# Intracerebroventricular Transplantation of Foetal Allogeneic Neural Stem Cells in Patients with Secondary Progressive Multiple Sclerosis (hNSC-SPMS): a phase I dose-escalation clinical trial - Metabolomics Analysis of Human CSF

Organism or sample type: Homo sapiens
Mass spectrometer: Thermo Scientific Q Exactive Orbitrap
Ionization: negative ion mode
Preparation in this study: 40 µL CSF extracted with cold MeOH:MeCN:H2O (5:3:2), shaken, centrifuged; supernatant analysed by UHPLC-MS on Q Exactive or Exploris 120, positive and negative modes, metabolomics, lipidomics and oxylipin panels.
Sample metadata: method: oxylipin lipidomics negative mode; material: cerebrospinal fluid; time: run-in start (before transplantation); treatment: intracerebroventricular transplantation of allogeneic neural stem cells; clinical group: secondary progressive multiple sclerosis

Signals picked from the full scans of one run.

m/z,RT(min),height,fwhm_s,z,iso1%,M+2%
475.1600,5.59,4.0e4,2,-,-,-
157.0860,5.59,3.9e4,17,-,-,-
474.1919,5.59,3.7e4,2,-,-,-
565.1090,5.59,2.7e4,1,-,-,-
730.0875,5.59,2.2e4,2,-,-,-
171.0655,5.59,2.1e4,2,-,-,-
242.1759,5.59,2.0e4,1,-,-,-
112.9843,5.59,2.8e5,3,-,-,-
473.2819,5.59,2.0e5,4,-,-,-
256.2362,5.59,1.1e5,3,-,-,-
573.0908,5.59,8.3e4,2,1,46,70
523.0617,5.59,7.4e4,2,-,-,-
511.2338,5.59,7.2e4,18,-,-,-
451.0582,5.59,6.7e4,2,1,30,-
302.9850,5.59,6.2e4,3,1,32,-
583.1190,5.59,5.2e4,2,-,-,-
185.1176,5.59,4.3e4,13,-,-,-
377.0210,5.59,4.1e4,2,-,-,-
159.8929,5.59,3.2e4,16,-,-,-
173.0811,5.59,3.2e4,15,-,-,-
729.0872,5.59,2.7e4,3,-,-,-
473.1598,5.59,2.6e4,2,-,-,-
471.2001,5.59,2.0e4,1,-,-,-
422.0303,5.59,2.0e4,1,-,-,-
230.9453,5.59,2.0e4,1,-,-,-
469.1613,5.59,2.0e4,1,-,-,-
375.0245,5.60,2.2e5,4,-,-,-
509.0100,5.60,1.2e5,2,1,40,-
407.2651,5.60,8.8e4,2,-,-,-
667.5334,5.60,7.7e4,2,-,-,-
515.0515,5.60,6.8e4,2,-,-,-
627.1468,5.60,6.4e4,1,-,-,-
383.1023,5.60,3.8e4,1,-,-,-
418.9589,5.60,3.6e4,3,-,-,-
464.2372,5.60,2.5e4,15,-,-,-
215.0923,5.60,2.0e4,10,-,-,-
227.1650,5.60,2.8e4,3,-,-,-
303.2332,5.61,1.5e5,2,-,-,-
461.3861,5.61,1.7e5,2,-,-,-
550.1311,5.61,1.6e5,4,-,-,-
240.0638,5.61,1.5e5,3,-,-,-
505.9349,5.62,3.1e5,2,-,-,-
339.0019,5.62,2.7e5,2,1,25,-
549.1307,5.62,2.4e5,3,-,-,-
208.9755,5.62,2.4e5,2,-,-,-
449.0450,5.62,1.8e5,2,-,-,-
357.0135,5.62,1.7e5,2,-,-,-
241.2171,5.62,1.3e5,2,-,-,-
323.2207,5.62,1.0e5,4,-,-,-
120.9417,5.62,8.7e4,2,-,-,-
121.0575,5.62,5.8e4,3,-,-,-
100.9322,5.62,2.9e5,6,-,-,-
431.1232,5.62,2.7e5,2,1,42,-
537.1333,5.62,2.4e5,4,1,50,-
393.0704,5.62,2.3e5,1,-,-,-
281.0158,5.62,2.3e5,3,-,-,-
639.1273,5.62,2.3e5,2,1,62,-
120.8255,5.62,2.0e5,2,-,-,-
115.4046,5.62,1.9e5,2,-,-,-
653.0887,5.62,1.8e5,3,-,-,-
301.0057,5.62,1.6e5,2,-,-,-
226.9865,5.62,1.5e5,2,-,-,-
633.0576,5.62,1.3e5,2,-,-,-
284.9742,5.62,9.6e4,2,-,-,-
191.0190,5.62,9.0e4,6,-,-,-
375.0594,5.62,8.9e4,3,-,-,-
120.9596,5.62,8.5e4,3,-,-,-
529.1035,5.63,2.7e5,2,-,-,-
579.1798,5.63,9.4e4,3,-,-,-
338.9891,5.63,9.1e4,3,-,-,-
419.0513,5.63,8.3e4,3,-,-,-
121.0930,5.63,7.0e4,3,-,-,-
376.0248,5.63,6.0e4,4,-,-,-
530.1355,5.63,1.0e5,3,-,-,-
461.3908,5.65,1.2e5,1,-,-,-
537.0777,5.65,9.4e4,2,-,-,-
477.0737,5.65,9.3e4,2,-,-,-
157.0108,5.65,7.6e4,4,-,-,-
560.1490,5.65,6.8e4,2,-,-,-
171.0265,5.65,4.2e4,3,-,-,-
491.0907,5.65,7.6e4,2,-,-,-
377.0035,5.65,6.5e4,2,-,-,-
506.9198,5.66,1.0e5,2,-,-,-
450.0428,5.66,6.2e4,2,-,-,-
505.9235,5.66,2.6e5,4,-,-,-
505.9409,5.67,1.9e5,3,-,-,-
367.2639,5.67,7.0e4,2,-,-,-
510.0119,5.67,9.0e4,2,-,-,-
418.9597,5.67,6.2e4,2,-,-,-
511.0084,5.67,4.1e4,2,-,-,-
312.5052,5.68,1.9e5,2,-,-,-
707.0761,5.68,1.9e5,2,1,65,82
312.1721,5.68,5.1e4,4,-,-,-
156.9800,5.68,3.6e4,6,-,-,-
313.6584,5.68,2.6e5,2,-,-,-
165.2614,5.68,2.6e5,2,-,-,-
225.0073,5.68,1.7e5,2,-,-,-
509.0101,5.68,1.4e5,2,-,-,-
211.0458,5.68,1.4e5,2,-,-,-
717.1061,5.68,1.4e5,2,1,58,-
490.9979,5.68,1.3e5,2,-,-,-
239.4454,5.68,8.9e4,2,-,-,-
223.3757,5.68,7.9e4,2,-,-,-
195.0144,5.68,6.8e4,3,-,-,-
734.0955,5.68,6.6e4,2,-,-,-
432.0321,5.68,6.5e4,6,-,-,-
697.1702,5.68,6.0e4,3,-,-,-
162.8925,5.68,4.0e4,5,-,-,-
433.1030,5.69,3.0e5,2,-,-,-
699.1865,5.69,3.0e5,3,1,52,42
300.0433,5.69,2.9e5,2,-,-,-
164.8197,5.69,2.6e5,2,-,-,-
581.0507,5.69,2.2e5,2,1,50,28
167.0192,5.69,2.0e5,3,-,-,-
285.0649,5.69,1.9e5,2,-,-,-
136.0467,5.69,1.9e5,2,-,-,-
434.1037,5.69,1.4e5,2,-,-,-
169.0338,5.69,1.1e5,2,-,-,-
301.0410,5.69,1.1e5,2,-,-,-
283.0858,5.69,1.0e5,2,-,-,-
210.0660,5.69,9.6e4,3,-,-,-
133.0678,5.69,8.7e4,3,-,-,-
150.9878,5.69,8.5e4,2,-,-,-
227.0217,5.69,8.4e4,2,-,-,-
243.0531,5.69,7.3e4,3,-,-,-
435.0987,5.69,6.7e4,2,-,-,-
265.1476,5.69,6.3e4,3,-,-,-
206.9963,5.69,6.0e4,2,-,-,-
138.0260,5.69,5.5e4,2,-,-,-
422.1907,5.69,4.9e4,4,-,-,-
391.2522,5.69,4.9e4,1,-,-,-
117.9273,5.69,4.6e4,3,-,-,-
340.2037,5.69,4.1e4,4,-,-,-
579.0692,5.69,3.0e4,3,-,-,-
499.3649,5.69,9.8e4,2,-,-,-
358.9931,5.69,8.4e4,2,-,-,-
241.0389,5.69,8.2e4,3,-,-,-
565.0168,5.69,5.7e4,3,-,-,-
379.2689,5.69,4.9e4,4,-,-,-
672.1478,5.70,1.7e5,3,1,56,27
746.1192,5.70,7.9e4,3,-,-,-
745.1183,5.70,9.9e4,2,-,-,-
539.4321,5.71,4.9e4,2,-,-,-
521.1372,5.73,2.0e5,2,1,42,19
785.0546,5.73,1.1e5,2,1,55,78
789.0499,5.73,3.6e4,3,-,-,-
739.1029,5.73,2.7e4,2,-,-,-
795.1478,5.73,1.8e5,2,1,67,84
613.0759,5.73,1.5e5,2,1,49,40
749.0772,5.73,3.8e4,2,-,-,-
449.3123,5.73,2.3e4,4,-,-,-
659.0272,5.74,1.9e5,3,1,64,45
669.1210,5.74,1.1e5,2,1,62,-
631.0790,5.74,2.9e4,2,-,-,-
734.0656,5.75,1.0e5,5,1,47,-
655.0693,5.75,6.7e4,3,-,-,-
153.1023,5.75,2.5e4,3,-,-,-
643.0127,5.75,2.1e4,2,-,-,-
701.1664,5.76,2.7e5,3,1,64,-
597.0805,5.76,1.4e5,2,1,51,34
685.1138,5.76,7.6e4,4,-,-,-
772.1175,5.76,7.5e4,2,1,61,25
590.0707,5.76,6.8e4,1,-,-,-
697.1479,5.76,1.8e5,2,1,67,62
304.9644,5.76,1.1e5,3,-,-,-
589.0701,5.76,1.0e5,2,-,-,-
710.1656,5.76,1.0e5,3,1,64,42
695.1662,5.76,9.3e4,3,-,-,-
681.1503,5.76,7.1e4,3,-,-,-
682.1506,5.76,5.0e4,2,1,67,-
739.1925,5.76,3.8e4,3,-,-,-
414.9974,5.76,3.6e4,3,-,-,-
754.1917,5.76,3.0e4,3,-,-,-
715.1812,5.76,2.9e4,3,-,-,-
232.9244,5.76,2.9e4,2,-,-,-
317.0186,5.76,2.4e4,2,-,-,-
696.1470,5.77,2.2e5,3,-,-,-
107.0237,5.77,1.7e5,3,-,-,-
423.0094,5.77,1.7e5,2,1,35,16
539.0930,5.77,1.3e5,2,1,43,-
347.0112,5.77,1.3e5,2,-,-,-
465.0565,5.77,1.1e5,3,1,41,37
771.1165,5.77,9.3e4,2,-,-,-
519.8402,5.77,7.3e4,2,-,-,-
644.1055,5.77,6.9e4,5,-,-,-
522.3191,5.77,5.6e4,2,-,-,-
274.9719,5.77,4.9e4,2,-,-,-
389.0588,5.77,4.8e4,3,-,-,-
477.3434,5.77,4.7e4,2,-,-,-
350.9699,5.77,3.9e4,2,-,-,-
453.0376,5.77,3.6e4,2,-,-,-
705.1429,5.77,2.9e4,2,-,-,-
111.0550,5.77,2.1e4,5,-,-,-
736.0634,5.77,1.9e4,2,-,-,-
375.0416,5.77,1.1e5,3,1,22,-
571.1119,5.77,5.8e4,2,1,44,77
523.3249,5.77,4.3e4,1,-,-,-
520.8343,5.77,3.8e4,2,-,-,-
450.0791,5.77,3.4e4,1,-,-,-
524.3297,5.77,2.7e4,2,-,-,-
